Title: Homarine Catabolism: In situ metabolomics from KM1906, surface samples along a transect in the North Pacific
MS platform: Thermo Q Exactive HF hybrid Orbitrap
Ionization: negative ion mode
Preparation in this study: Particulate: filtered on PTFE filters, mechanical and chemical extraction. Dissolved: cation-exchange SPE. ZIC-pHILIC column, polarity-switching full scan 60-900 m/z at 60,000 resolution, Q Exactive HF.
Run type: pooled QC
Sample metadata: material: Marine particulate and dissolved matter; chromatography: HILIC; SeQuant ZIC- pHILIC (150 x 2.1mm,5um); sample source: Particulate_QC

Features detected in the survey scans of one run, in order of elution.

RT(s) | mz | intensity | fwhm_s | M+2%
436 | 159.066 | 5.4e4 | 5 | -
437 | 131.083 | 2.9e5 | 18 | -
437 | 310.902 | 9.3e4 | 17 | -
437 | 92.024 | 9.1e4 | 18 | -
437 | 198.954 | 6.9e4 | 24 | -
437 | 100.039 | 5.2e4 | 9 | -
438 | 336.899 | 5.7e4 | 10 | -
439 | 297.153 | 7.7e4 | 14 | -
440 | 61.001 | 2.8e5 | 25 | -
440 | 162.041 | 1.8e5 | 28 | -
440 | 135.035 | 6.8e4 | 8 | -
440 | 258.733 | 5.9e4 | 5 | -
440 | 94.963 | 5.0e4 | 11 | -
441 | 91.021 | 2.8e5 | 11 | -
441 | 121.028 | 2.1e5 | 41 | -
441 | 260.730 | 7.2e4 | 7 | -
442 | 178.996 | 9.0e4 | 16 | -
442 | 96.969 | 5.0e4 | 8 | -
443 | 152.970 | 8.3e4 | 28 | -
444 | 157.086 | 6.0e4 | 12 | -
447 | 140.965 | 1.0e5 | 57 | -
447 | 258.921 | 6.6e4 | 9 | -
448 | 222.765 | 5.9e4 | 7 | -
449 | 139.050 | 6.6e4 | 16 | -
449 | 115.003 | 5.5e4 | 19 | -
449 | 228.897 | 7.2e4 | 12 | -
451 | 148.961 | 5.9e4 | 12 | -
452 | 197.995 | 1.0e5 | 13 | -
452 | 122.084 | 1.0e5 | 16 | -
452 | 88.039 | 7.5e4 | 13 | -
452 | 146.045 | 7.3e4 | 15 | -
452 | 95.028 | 7.3e4 | 9 | -
452 | 226.899 | 6.6e4 | 12 | -
453 | 212.236 | 2.6e5 | 8 | -
453 | 80.953 | 1.4e5 | 16 | -
454 | 65.997 | 1.0e5 | 11 | -
454 | 167.851 | 9.9e4 | 32 | -
454 | 339.200 | 9.0e4 | 25 | -
454 | 148.051 | 8.3e4 | 7 | -
455 | 211.911 | 3.2e5 | 13 | -
455 | 203.082 | 2.5e5 | 22 | -
455 | 184.085 | 1.2e5 | 16 | -
455 | 129.055 | 8.2e4 | 10 | -
456 | 301.683 | 2.4e5 | 60 | -
456 | 78.966 | 2.1e5 | 70 | -
456 | 195.997 | 1.2e5 | 11 | -
456 | 235.930 | 1.1e5 | 8 | -
456 | 156.943 | 5.4e4 | 6 | -
457 | 68.013 | 1.1e5 | 23 | -
458 | 71.013 | 6.2e4 | 6 | -
459 | 61.017 | 2.8e5 | 13 | -
459 | 80.877 | 2.4e5 | 8 | -
459 | 78.881 | 2.0e5 | 11 | -
459 | 82.040 | 2.0e5 | 11 | -
459 | 212.240 | 1.4e5 | 11 | -
459 | 174.906 | 1.1e5 | 28 | -
459 | 108.995 | 1.0e5 | 7 | -
459 | 120.056 | 1.0e5 | 12 | -
459 | 121.051 | 8.9e4 | 14 | -
459 | 354.878 | 8.8e4 | 11 | -
459 | 150.066 | 8.2e4 | 14 | -
459 | 130.040 | 7.4e4 | 5 | -
460 | 107.035 | 3.2e5 | 10 | -
460 | 109.040 | 2.9e5 | 14 | -
460 | 91.029 | 2.3e5 | 15 | -
460 | 82.029 | 1.5e5 | 10 | -
460 | 145.051 | 1.4e5 | 13 | -
460 | 123.055 | 1.3e5 | 8 | -
460 | 136.051 | 1.1e5 | 7 | -
460 | 169.098 | 6.6e4 | 10 | -
460 | 140.965 | 9.1e4 | 5 | -
460 | 123.964 | 6.9e4 | 14 | -
461 | 303.887 | 1.6e5 | 29 | -
461 | 92.024 | 1.2e5 | 12 | -
461 | 134.035 | 1.1e5 | 16 | -
461 | 256.886 | 8.2e4 | 12 | -
462 | 150.937 | 5.9e4 | 8 | -
463 | 435.836 | 6.8e4 | 14 | -
464 | 61.001 | 2.2e5 | 7 | -
464 | 314.849 | 1.3e5 | 19 | -
464 | 207.899 | 1.1e5 | 32 | -
464 | 392.820 | 8.0e4 | 5 | -
465 | 227.063 | 1.3e5 | 28 | -
465 | 410.836 | 1.2e5 | 36 | -
465 | 348.998 | 9.6e4 | 15 | -
466 | 231.934 | 1.1e5 | 17 | -
466 | 347.000 | 9.5e4 | 16 | -
468 | 135.030 | 1.9e5 | 15 | -
468 | 436.833 | 1.8e5 | 41 | -
468 | 434.835 | 1.5e5 | 52 | -
468 | 203.903 | 1.3e5 | 47 | -
469 | 205.900 | 2.4e5 | 32 | -
469 | 268.077 | 1.2e5 | 18 | -
469 | 148.112 | 1.0e5 | 10 | -
469 | 96.008 | 7.0e4 | 12 | -
469 | 310.675 | 6.3e4 | 12 | -
470 | 129.038 | 9.3e4 | 28 | -
470 | 305.680 | 1.7e5 | 31 | -
471 | 308.676 | 2.9e5 | 58 | -
471 | 227.201 | 9.5e4 | 9 | -
